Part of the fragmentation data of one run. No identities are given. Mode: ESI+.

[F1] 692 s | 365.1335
#m/e;intensity
363.1958;0.779
363.1546;1.000
324.3196;0.640
270.0320;0.546
226.9438;0.488
194.0936;0.802
184.8834;0.477
158.9640;0.558
148.9339;0.582
143.9210;0.558

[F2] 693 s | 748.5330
#m/e;intensity
748.5330;1.000
744.5408;0.163
702.4058;0.282
689.5107;0.206
688.5093;0.561
667.5306;0.137
666.5244;0.184
576.4042;0.129
554.4060;0.159
216.9208;0.119

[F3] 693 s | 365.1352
#m/e;intensity
305.1444;0.586
260.7516;0.654
184.8920;0.519
183.1903;0.606
166.9936;0.577
163.0533;0.481
162.0522;1.000
159.9712;0.471
139.8182;0.702
107.0861;0.596

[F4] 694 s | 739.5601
#m/e;intensity
739.5612;0.584
737.5298;0.152
736.4500;0.195
607.3834;0.160
577.4168;0.154
576.4316;0.160
575.4274;1.000
306.1408;0.205
302.2055;0.160
87.0475;0.169

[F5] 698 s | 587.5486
#m/e;intensity
587.5485;1.000
585.4697;0.100
466.2860;0.085
459.3322;0.086
314.1978;0.105
216.9309;0.092
213.0072;0.090
162.0502;0.090
129.9865;0.084
96.9243;0.086

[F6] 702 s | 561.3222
#m/e;intensity
561.3202;1.000
559.5147;0.382
559.4719;0.182
559.3819;0.520
465.8540;0.102
391.2803;0.126
379.2626;0.100
282.2707;0.108
242.0566;0.115
226.9592;0.100

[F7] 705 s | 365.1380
#m/e;intensity
365.1358;0.500
363.1821;0.712
324.3279;0.500
261.8799;0.591
193.1871;1.000
183.1905;0.818
182.8920;0.758
166.1576;0.909
107.0862;0.773
93.0743;0.985

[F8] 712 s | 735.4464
#m/e;intensity
735.4498;1.000
731.4970;0.158
692.6542;0.183
637.4128;0.177
596.9998;0.163
284.1161;0.163
277.7886;0.155
198.9725;0.202
175.1325;0.153
115.0765;0.199

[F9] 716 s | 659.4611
#m/e;intensity
659.4611;1.000
602.3190;0.131
451.3087;0.131
413.2919;0.147
374.1431;0.140
341.2467;0.131
226.9472;0.143
184.8864;0.124
157.0800;0.138
91.9536;0.133

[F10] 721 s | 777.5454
#m/e;intensity
777.5449;1.000
775.6017;0.166
775.5278;0.645
451.2621;0.157
415.2502;0.157
391.2452;0.210
341.1548;0.152
157.1149;0.148
131.0374;0.159
87.0484;0.231

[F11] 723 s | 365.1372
#m/e;intensity
365.1419;0.562
325.3346;0.658
324.3565;0.712
309.1302;0.562
299.0222;0.616
284.2960;0.630
226.9599;0.575
201.0997;0.548
91.0524;1.000
90.9728;0.726

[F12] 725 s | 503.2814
#m/e;intensity
503.2797;1.000
501.3827;0.205
458.2797;0.221
457.2780;0.257
445.4159;0.160
371.1592;0.188
226.9506;0.165
176.0678;0.195
168.0922;0.174
162.9967;0.221

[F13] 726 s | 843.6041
#m/e;intensity
843.6061;1.000
841.6746;0.121
777.5403;0.188
650.4557;0.112
476.9810;0.112
371.2261;0.118
359.2177;0.114
200.1184;0.134
125.1030;0.107
90.9801;0.107

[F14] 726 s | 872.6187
#m/e;intensity
872.6176;1.000
870.6121;0.274
379.1736;0.152
351.1516;0.170
322.9785;0.155
297.2844;0.185
215.1379;0.170
200.1219;0.157
175.1333;0.152
158.9691;0.173

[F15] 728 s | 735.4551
#m/e;intensity
733.5319;1.000
733.4738;0.303
732.8322;0.271
699.4602;0.271
446.1373;0.247
351.7256;0.263
312.0323;0.267
311.0161;0.255
194.8812;0.251
158.9617;0.247

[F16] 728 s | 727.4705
#m/e;intensity
727.4605;1.000
725.5313;0.256
707.4481;0.212
686.4388;0.462
685.4355;0.732
628.7330;0.203
270.8299;0.218
258.1606;0.198
215.1439;0.233
197.1188;0.215

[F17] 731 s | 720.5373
#m/e;intensity
720.5389;1.000
608.4163;0.392
566.4022;0.190
496.2927;0.234
452.3141;0.179
379.9089;0.201
226.9436;0.258
200.1225;0.149
175.1331;0.214
117.0900;0.228

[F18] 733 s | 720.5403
#m/e;intensity
720.5383;1.000
609.4197;0.238
608.4164;0.428
567.5001;0.118
549.4069;0.109
548.3895;0.112
497.3127;0.112
496.2748;0.126
436.2665;0.174
413.2191;0.108

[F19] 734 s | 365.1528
#m/e;intensity
363.3803;0.440
328.1486;0.491
324.3426;0.483
305.1098;0.595
304.1383;0.440
226.9642;1.000
206.1611;0.526
171.0122;0.595
163.0024;0.466
93.0746;0.698

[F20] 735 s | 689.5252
#m/e;intensity
689.5252;1.000
686.4598;0.296
686.3694;0.116
666.5206;0.116
578.3969;0.122
577.3959;0.381
465.2767;0.188
387.2594;0.120
241.0827;0.120
112.0916;0.128

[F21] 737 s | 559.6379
#m/e;intensity
559.6397;1.000
539.6813;0.135
515.4222;0.364
493.3429;0.158
450.3152;0.175
399.3169;0.152
357.1827;0.129
323.0967;0.185
226.9991;0.142
158.9995;0.131

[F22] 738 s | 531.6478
#m/e;intensity
531.6489;1.000
529.5776;0.118
506.3343;0.095
395.3882;0.095
210.1132;0.101
175.1086;0.092
159.0401;0.130
159.0141;0.130
144.9717;0.090
135.0408;0.110

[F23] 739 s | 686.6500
#m/e;intensity
684.6498;0.299
683.6381;0.332
577.5514;0.649
552.5521;0.234
489.6742;0.263
465.3879;0.350
334.9465;0.245
240.1278;0.365
239.1675;0.234
239.1319;1.000

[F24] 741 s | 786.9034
#m/e;intensity
786.9078;1.000
784.8894;0.143
744.8140;0.150
581.6202;0.159
530.0319;0.150
432.5226;0.143
386.3378;0.141
227.0485;0.202
223.2466;0.145
176.1390;0.197

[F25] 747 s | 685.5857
#m/e;intensity
685.5861;1.000
683.5774;0.529
465.3313;0.227
241.1206;0.361
239.1066;0.257
229.1926;0.225
221.0945;0.214
216.9656;0.273
170.1669;0.203
169.0938;0.249

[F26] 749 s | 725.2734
#m/e;intensity
721.6919;0.537
686.5554;1.000
685.5549;0.843
683.5501;0.522
655.0419;0.522
325.2731;0.657
316.7517;0.492
200.1568;0.657
198.0137;0.515
197.1530;0.515

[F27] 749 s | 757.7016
#m/e;intensity
757.7023;1.000
691.6304;0.153
561.4436;0.096
542.5410;0.086
376.3454;0.108
244.8846;0.083
216.9610;0.091
205.1976;0.084
186.1505;0.176
115.0913;0.101

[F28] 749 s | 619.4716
#m/e;intensity
619.4718;1.000
617.5109;0.152
616.6817;0.198
380.3090;0.195
281.0453;0.149
247.2516;0.177
227.2384;0.188
226.9957;0.291
218.9551;0.144
176.0946;0.298

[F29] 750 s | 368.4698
#m/e;intensity
325.1916;0.248
324.3670;1.000
324.2065;0.213
316.2625;0.217
173.0725;0.220
165.1848;0.241
162.0722;0.213
155.1992;0.220
90.9892;0.227
86.1111;0.266

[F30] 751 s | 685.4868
#m/e;intensity
685.4862;1.000
683.4853;0.682
621.4203;0.355
577.4153;0.729
509.4022;0.323
317.1564;0.323
241.0861;0.491
226.9752;0.421
221.0585;0.439
179.0464;0.346

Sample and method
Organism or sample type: Pseudomonas aeruginosa
Instrument: maXis
Preparation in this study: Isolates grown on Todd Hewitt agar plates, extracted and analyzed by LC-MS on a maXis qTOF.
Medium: Todd Hewitt agar
Material: clinical isolate from cystic fibrosis patient
Dataset: CF Strains Todd Hewitt Agar
Tags: Cystic fibrosis, bacterial isolates
